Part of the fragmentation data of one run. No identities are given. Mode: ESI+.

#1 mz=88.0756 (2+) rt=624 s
# high [above 30% of base peak]
88.0757
# mid [10-30%]
70.0652
# low [below 10%]
56.0498, 60.0446, 72.9981

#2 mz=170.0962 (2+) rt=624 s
# high [above 30% of base peak]
111.0916, 170.0964
# mid [10-30%]
70.0652
# low [below 10%]
59.0606, 68.0495, 92.0494, 93.0572, 112.0756

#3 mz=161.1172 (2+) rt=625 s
# high [above 30% of base peak]
87.0440
# mid [10-30%]
105.0700, 119.0856
# low [below 10%]
59.0494, 66.6310, 68.8774, 95.8077, 99.6302, 100.6541, 114.0758, 119.9676, 121.7223, 132.5945, 133.0651, 133.1009, 134.9685, 139.5860, 146.6170, 153.6443, 155.9650, 169.4382, 172.5600

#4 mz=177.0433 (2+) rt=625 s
# high [above 30% of base peak]
59.0494, 107.0855, 121.1014, 135.9266, 149.0236, 153.9372, 159.0473
# mid [10-30%]
64.1262, 79.4556, 89.0597, 93.0696, 95.0856, 96.9951, 100.5159, 104.2612, 108.1013, 108.6850, 119.0856, 131.0855, 135.1172, 159.0805, 159.1168

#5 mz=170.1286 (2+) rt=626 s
# high [above 30% of base peak]
111.0917
# mid [10-30%]
70.0652, 170.1288
# low [below 10%]
59.0607, 68.0496, 92.0495, 93.0573, 112.0756

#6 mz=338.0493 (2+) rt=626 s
# high [above 30% of base peak]
154.0865, 155.0900, 182.0814, 183.0849
# mid [10-30%]
62.7814, 74.7864, 89.7185, 91.6229, 96.9953, 99.4023, 114.6304, 135.0223, 151.7365, 156.6432, 203.0662, 209.9973, 241.9211, 243.0590, 250.3771, 253.6624, 320.6509, 333.3913

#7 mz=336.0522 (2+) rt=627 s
# high [above 30% of base peak]
52.9659, 53.5763, 53.6988, 56.2447, 62.3103, 62.6468, 63.3617, 66.1919, 67.5383, 71.0371, 80.9738, 91.6218, 152.4195, 169.3874, 178.8268, 305.5483, 308.7628, 311.7030

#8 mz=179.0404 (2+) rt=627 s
# high [above 30% of base peak]
119.0854, 121.1011, 133.1011, 137.0821, 137.0961, 141.0022, 161.0959
# mid [10-30%]
58.0654, 59.0493, 93.0699, 93.8195, 95.0854, 105.0698, 109.0648, 110.0712, 119.0491, 121.0646, 137.9227, 151.0979, 156.4566, 174.8772, 179.0369

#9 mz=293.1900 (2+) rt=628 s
# high [above 30% of base peak]
102.0914, 123.1168, 202.1074, 302.1958
# mid [10-30%]
59.0494, 62.0602, 81.0699, 145.0496, 149.0234, 193.1387, 402.2110
# low [below 10%]
57.0701, 84.0808, 95.0854, 123.0242, 124.1201, 162.0761, 193.6402, 228.1228, 293.1899, 324.2167, 345.2381

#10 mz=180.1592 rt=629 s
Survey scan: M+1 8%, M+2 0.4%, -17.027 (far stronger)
# high [above 30% of base peak]
66.0399, 86.8880, 98.9495, 162.0912

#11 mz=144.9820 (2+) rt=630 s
# high [above 30% of base peak]
121.9662
# mid [10-30%]
62.9292
# low [below 10%]
57.0702, 89.0597, 103.9555, 144.9822

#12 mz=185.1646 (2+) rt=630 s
# high [above 30% of base peak]
185.1649
# mid [10-30%]
100.1120, 167.1543
# low [below 10%]
55.0544, 57.0702, 59.0606, 67.0543, 68.0496, 68.9971, 83.0854, 84.0808, 93.0700, 95.0854, 107.0854, 121.1012, 125.1074, 126.1107, 126.1277, 129.0182, 139.0753, 139.1250, 141.1388

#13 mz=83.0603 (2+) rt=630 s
# high [above 30% of base peak]
55.0546
# low [below 10%]
53.0026, 53.0390, 83.0604

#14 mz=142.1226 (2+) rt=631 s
# high [above 30% of base peak]
55.0546, 57.0702
# mid [10-30%]
60.0447, 83.0855, 142.1227
# low [below 10%]
59.0606, 100.0504, 100.0869, 101.0961, 114.0914, 118.9675

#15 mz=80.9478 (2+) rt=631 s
# high [above 30% of base peak]
54.0342, 79.0542, 80.9479
# low [below 10%]
53.0389, 53.4080, 56.4029, 59.1340, 59.5488, 84.7160

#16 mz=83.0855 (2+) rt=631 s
# high [above 30% of base peak]
55.0546
# low [below 10%]
53.0025, 53.0389, 56.0498, 83.0855

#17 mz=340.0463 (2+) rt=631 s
# high [above 30% of base peak]
209.1649, 322.2479
# mid [10-30%]
70.2581, 71.0371, 82.6551, 88.8345, 96.8151, 102.2309, 110.9011, 125.8153, 152.5375, 215.1677, 224.9537, 269.7997, 292.3427, 294.1305, 300.7007, 307.9204, 334.2257, 334.7896, 337.6021, 344.4736

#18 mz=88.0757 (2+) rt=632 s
# high [above 30% of base peak]
88.0757
# mid [10-30%]
70.0652
# low [below 10%]
56.0497, 60.0447, 72.9981

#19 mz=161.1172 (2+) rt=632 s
# high [above 30% of base peak]
87.0441
# mid [10-30%]
57.0701, 91.6222
# low [below 10%]
55.0546, 63.9126, 67.8374, 68.9842, 76.8585, 84.0967, 91.6249, 100.2205, 105.0700, 110.0664, 119.0854, 121.5384, 129.9440, 133.0645, 133.1013, 138.0373, 162.7235

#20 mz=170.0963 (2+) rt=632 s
# high [above 30% of base peak]
111.0917, 170.0964
# mid [10-30%]
70.0652
# low [below 10%]
59.0606, 68.0496, 92.0495, 93.0573, 112.0757

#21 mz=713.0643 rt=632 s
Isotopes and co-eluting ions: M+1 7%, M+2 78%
# high [above 30% of base peak]
177.0435, 179.0405
# mid [10-30%]
71.0371, 88.0636, 118.0498, 181.0377, 285.0464, 287.0447
# low [below 10%]
72.0444, 105.1228, 108.9793, 148.1748, 338.0492, 485.0714, 582.4203

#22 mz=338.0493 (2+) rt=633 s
# high [above 30% of base peak]
182.0816, 183.0848
# mid [10-30%]
56.0515, 59.5078, 71.0372, 81.0700, 91.8674, 104.3979, 112.9802, 117.5267, 121.3961, 121.4267, 129.7953, 137.5896, 154.0865, 155.0898, 161.8109, 180.2667, 278.9450, 288.4400, 303.0378, 333.2379

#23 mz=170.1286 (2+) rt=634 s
# high [above 30% of base peak]
111.0917
# mid [10-30%]
70.0652, 170.1288
# low [below 10%]
59.0607, 68.0496, 92.0495, 93.0573, 112.0758

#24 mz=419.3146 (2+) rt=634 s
# high [above 30% of base peak]
57.0702, 71.0856, 85.1012, 149.0234
# low [below 10%]
58.0654, 81.0699, 84.0809, 123.1168, 140.1435, 159.0652, 202.1074, 216.1229

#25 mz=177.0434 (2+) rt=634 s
# high [above 30% of base peak]
59.0494, 91.6216, 121.1011, 135.9266, 136.0869, 137.0947, 149.0235, 153.9373, 159.0474
# mid [10-30%]
55.2192, 61.4714, 86.3034, 90.0173, 95.0855, 107.0857, 110.0713, 112.9950, 131.0855, 136.0745, 136.2219, 149.0822, 159.0806

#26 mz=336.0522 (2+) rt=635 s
# high [above 30% of base peak]
50.3860, 51.6631, 52.9544, 59.4284, 73.5561, 73.9313, 91.6228, 101.1869, 104.7872, 110.0714, 119.6660, 120.7410, 130.6686, 131.4156, 134.2231, 143.2266, 163.7221, 172.8392, 323.8715

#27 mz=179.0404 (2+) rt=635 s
# high [above 30% of base peak]
76.2456, 80.4927, 81.0698, 86.5472, 91.6213, 95.0855, 96.0234, 109.0648, 119.0493, 119.0856, 119.2567, 120.0525, 121.1010, 123.1169, 132.0810, 133.0646, 133.1014, 137.0821, 137.0958, 151.1119, 161.0961, 164.0403

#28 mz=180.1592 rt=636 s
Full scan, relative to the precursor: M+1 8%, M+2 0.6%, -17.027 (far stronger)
# high [above 30% of base peak]
79.9965, 122.0931, 141.1736, 176.9991

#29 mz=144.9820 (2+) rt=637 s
# high [above 30% of base peak]
121.9662
# mid [10-30%]
62.9292
# low [below 10%]
57.0702, 89.0597, 103.9555, 144.9822

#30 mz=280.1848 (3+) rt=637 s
# high [above 30% of base peak]
81.0699, 123.1168, 143.0941, 171.1254, 202.1074, 216.1230, 258.1696
# mid [10-30%]
84.0808, 95.0855, 140.1434, 142.5965, 145.0496, 159.0653, 171.6271
# low [below 10%]
85.0647, 99.0441, 102.0915, 114.5653, 245.1498, 301.2120, 324.2165, 416.2271

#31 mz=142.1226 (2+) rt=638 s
# high [above 30% of base peak]
55.0546, 57.0702
# mid [10-30%]
60.0446, 83.0855, 142.1228
# low [below 10%]
59.0606, 91.6223, 100.0869, 101.0960, 114.0913, 118.9674

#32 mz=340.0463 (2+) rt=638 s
# high [above 30% of base peak]
155.1431
# mid [10-30%]
57.0702, 58.0653, 69.1200, 71.0372, 74.6944, 76.8219, 84.4658, 85.0647, 90.9387, 93.1042, 95.0857, 99.0807, 101.4905, 112.8658, 115.4423, 116.0662, 130.6239, 142.7128, 230.6539, 316.5250, 325.4710

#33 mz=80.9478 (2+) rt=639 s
# high [above 30% of base peak]
79.0542, 80.9479
# mid [10-30%]
54.0342
# low [below 10%]
53.0389, 56.9314, 62.4990, 68.7509, 69.2567, 78.8213, 93.7452, 96.4829

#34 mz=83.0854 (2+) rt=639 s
# high [above 30% of base peak]
55.0545
# low [below 10%]
53.0025, 53.0389, 56.0497, 83.0855

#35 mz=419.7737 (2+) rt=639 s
# high [above 30% of base peak]
57.0702, 58.0654, 71.0856, 85.1012, 123.1168, 149.0234, 202.1074, 216.1229
# mid [10-30%]
81.0699, 84.0808, 140.1434, 159.0652
# low [below 10%]
115.0390, 145.0495, 150.0267, 171.1254, 212.1643, 258.1698, 284.1853, 285.1799, 312.7139, 341.2429

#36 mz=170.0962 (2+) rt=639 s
# high [above 30% of base peak]
111.0917, 170.0964
# mid [10-30%]
70.0652
# low [below 10%]
59.0606, 68.0496, 92.0495, 93.0573, 112.0756

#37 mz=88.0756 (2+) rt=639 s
# high [above 30% of base peak]
88.0757
# mid [10-30%]
70.0652
# low [below 10%]
56.0497, 60.0446, 72.9981

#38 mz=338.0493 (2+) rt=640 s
# high [above 30% of base peak]
91.0542, 154.0862, 182.0812, 183.0846
# mid [10-30%]
51.9126, 57.0701, 58.0654, 66.0186, 71.0371, 96.9952, 103.0968, 192.9994, 245.3750, 246.1992, 276.9751, 288.7351, 294.0076, 311.8932, 333.5444, 349.7573, 352.5993, 359.4351

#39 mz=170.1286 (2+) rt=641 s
# high [above 30% of base peak]
111.0917
# mid [10-30%]
70.0652, 170.1288
# low [below 10%]
59.0606, 68.0496, 92.0495, 93.0573, 112.0756

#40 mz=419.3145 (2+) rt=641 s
# high [above 30% of base peak]
57.0702, 71.0856, 85.1012, 149.0233
# mid [10-30%]
58.0654, 123.1168, 202.1073
# low [below 10%]
81.0698, 84.0807, 140.1434, 159.0651, 171.1254, 212.1642, 216.1230, 341.2424

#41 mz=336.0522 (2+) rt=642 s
# high [above 30% of base peak]
71.0372, 91.6230, 102.4312, 104.4918, 108.7001, 115.0611, 123.1072, 147.1597, 160.2412, 161.8265, 171.9896, 194.9648, 203.4742, 212.3346, 213.4735, 214.3562, 240.5853, 270.0665, 274.0044, 280.5451, 314.7985, 344.5803

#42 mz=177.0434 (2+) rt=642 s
# high [above 30% of base peak]
135.9267, 153.9368, 159.0804, 159.1169
# mid [10-30%]
57.9713, 59.0493, 60.9884, 88.3903, 90.0175, 104.3219, 107.0855, 121.1013, 131.0857, 134.4523, 135.0736, 135.1164, 149.0234, 149.3409, 152.4956, 159.0472
# low [below 10%]
60.7172, 62.4029

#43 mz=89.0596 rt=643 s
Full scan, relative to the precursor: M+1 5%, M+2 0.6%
# high [above 30% of base peak]
89.0597
# mid [10-30%]
58.0290, 72.0444
# low [below 10%]
72.0809

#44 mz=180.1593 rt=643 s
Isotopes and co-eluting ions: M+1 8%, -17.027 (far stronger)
# high [above 30% of base peak]
52.9716, 56.9067, 56.9576, 68.9971, 69.0825, 70.0996, 75.0838, 86.0991, 118.0172, 153.8270

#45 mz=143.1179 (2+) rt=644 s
# high [above 30% of base peak]
143.1180
# mid [10-30%]
125.1074
# low [below 10%]
55.0545, 57.0701, 58.0735, 59.0606, 71.0604, 84.0808, 85.0648, 96.0808, 102.0913

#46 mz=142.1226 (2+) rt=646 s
# high [above 30% of base peak]
55.0546, 57.0702
# mid [10-30%]
83.0855, 142.1227
# low [below 10%]
59.0494, 59.0606, 60.0446, 91.6215, 100.0870, 101.0961, 114.0914, 118.9675

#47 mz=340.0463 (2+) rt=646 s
# high [above 30% of base peak]
155.1431
# mid [10-30%]
57.2972, 64.5871, 66.4344, 71.0371, 73.0342, 85.1012, 88.5249, 111.0712, 114.0961, 120.4493, 151.7337, 152.3466, 157.8623, 163.3237, 172.9145, 174.6761, 194.3335, 198.1979, 241.8699, 246.6267, 323.9514

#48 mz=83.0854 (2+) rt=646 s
# high [above 30% of base peak]
55.0546
# low [below 10%]
53.0026, 53.0390, 83.0855

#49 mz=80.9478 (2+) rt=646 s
# high [above 30% of base peak]
79.0542, 80.9478
# mid [10-30%]
54.0342
# low [below 10%]
52.2839, 53.0389, 57.2071, 60.4317, 60.5129, 64.7234, 65.4544, 66.7548, 67.4944, 69.9504, 71.6846, 91.6213, 92.2606

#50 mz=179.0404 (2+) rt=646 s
# high [above 30% of base peak]
59.0494, 69.0336, 69.0695, 81.0700, 86.6836, 91.6229, 97.3049, 105.0697, 109.0647, 119.0856, 120.0524, 121.0648, 121.1012, 130.2396, 133.1013, 137.0823, 137.0963, 137.9228, 155.9334, 161.0961, 161.1323, 164.0403

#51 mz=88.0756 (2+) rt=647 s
# high [above 30% of base peak]
88.0757
# mid [10-30%]
70.0652
# low [below 10%]
60.0446, 72.9981

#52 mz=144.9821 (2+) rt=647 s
# high [above 30% of base peak]
121.9662
# mid [10-30%]
62.9292, 89.0597
# low [below 10%]
57.0702, 103.9555

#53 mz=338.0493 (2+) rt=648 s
# high [above 30% of base peak]
71.0371, 91.0542, 182.0813, 183.0845
# mid [10-30%]
58.0654, 103.1406, 107.8018, 137.5874, 147.6230, 154.0864, 155.0900, 177.0435, 184.5798, 198.6962, 203.6837, 213.7904, 236.4519, 244.9913, 256.9702, 265.3065, 282.1645, 302.4876

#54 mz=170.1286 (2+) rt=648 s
# high [above 30% of base peak]
111.0917
# mid [10-30%]
70.0652, 170.1288
# low [below 10%]
59.0606, 68.0496, 92.0494, 93.0573, 112.0756

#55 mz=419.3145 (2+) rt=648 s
# high [above 30% of base peak]
57.0702, 71.0856, 85.1012, 149.0234
# low [below 10%]
58.0654, 81.0699, 84.0809, 123.1168, 140.1436, 202.1075, 216.1229

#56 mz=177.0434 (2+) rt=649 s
# high [above 30% of base peak]
59.0494, 91.6211, 135.9264, 149.0236, 153.9371, 159.0474
# mid [10-30%]
55.9727, 71.9535, 91.6235, 95.0856, 96.9953, 101.5517, 106.9245, 107.0855, 110.8978, 121.1012, 132.0279, 135.1168, 138.1193, 147.7849, 159.0809, 189.7498

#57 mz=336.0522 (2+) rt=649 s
# high [above 30% of base peak]
53.7443, 54.3467, 56.7567, 63.8845, 66.2570, 81.8475, 82.8593, 97.4338, 102.5403, 123.8638, 124.2559, 144.1167, 183.9275, 314.5417

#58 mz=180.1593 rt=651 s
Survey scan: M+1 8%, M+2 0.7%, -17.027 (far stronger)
# high [above 30% of base peak]
138.0915

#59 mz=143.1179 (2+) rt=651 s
# high [above 30% of base peak]
143.1179
# mid [10-30%]
125.1074
# low [below 10%]
55.0545, 57.0701, 58.0734, 59.0606, 71.0604, 83.0855, 84.0808, 85.0648, 96.0807, 102.0913

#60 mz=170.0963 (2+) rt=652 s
# high [above 30% of base peak]
111.0917, 170.0965
# mid [10-30%]
70.0652
# low [below 10%]
59.0606, 68.0496, 92.0495, 93.0573, 112.0757

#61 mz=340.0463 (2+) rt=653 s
# high [above 30% of base peak]
50.4339, 55.8930, 59.4876, 62.2218, 64.9812, 73.0342, 76.0372, 89.7317, 92.4911, 94.6013, 97.7355, 105.0046, 105.0670, 107.3428, 112.1453, 131.6448, 137.4275, 155.1433, 197.2733, 216.6258, 224.7350, 281.2426

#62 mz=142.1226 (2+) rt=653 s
# high [above 30% of base peak]
55.0546, 57.0702
# mid [10-30%]
60.0446, 83.0855, 142.1227
# low [below 10%]
59.0606, 100.0869, 101.0962, 114.0914, 118.9675

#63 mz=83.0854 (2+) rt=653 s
# high [above 30% of base peak]
55.0546
# mid [10-30%]
83.0855
# low [below 10%]
53.0025, 53.0390

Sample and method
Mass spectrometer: Thermo Exactive Plus Orbitrap
Run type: blank
Method: HILIC, positive mode
Dataset: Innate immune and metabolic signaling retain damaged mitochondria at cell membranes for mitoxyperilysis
